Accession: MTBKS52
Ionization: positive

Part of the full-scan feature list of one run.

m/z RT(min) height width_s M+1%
617.574 17.79 5.6e1 7 -
144.984 17.80 4.3e2 16 -
146.985 17.80 2.4e2 15 -
103.959 17.80 1.8e2 4 -
662.663 17.80 6.5e1 3 -
486.827 17.81 4.1e2 3 13
527.858 17.81 1.5e2 4 47
149.957 17.82 3.6e2 2 -
151.957 17.82 2.2e2 2 -
305.882 17.82 1.5e2 2 -
308.896 17.82 1.2e2 2 -
115.968 17.82 1.2e2 3 -
102.511 17.82 8.3e1 2 -
223.994 17.83 1.4e2 4 -
284.914 17.83 6.5e1 3 -
182.971 17.83 2.8e2 4 -
243.890 17.83 1.6e2 3 -
165.991 17.83 8.2e1 4 -
242.891 17.84 9.1e1 3 -
111.986 17.84 7.8e1 3 -
213.896 17.87 7.4e1 5 -
241.888 17.88 4.6e2 7 -
254.919 17.88 7.8e1 5 -
341.817 17.88 6.3e1 5 -
131.935 17.89 8.7e1 4 -
239.895 17.89 5.9e1 7 -
199.985 17.90 8.3e1 4 -
172.964 17.90 7.0e1 5 -
169.983 17.92 6.9e1 12 -
128.955 17.93 1.8e2 18 -
275.893 17.94 6.2e1 13 -
303.893 17.94 8.8e1 6 -
453.789 17.94 6.9e1 8 -
130.970 17.95 2.7e2 21 8
159.972 17.95 7.6e1 27 -
171.998 17.95 6.8e1 8 -
158.964 17.96 4.7e2 20 -
110.020 17.96 2.1e2 14 -
147.973 17.96 6.4e1 11 -
408.794 17.99 8.1e1 11 -
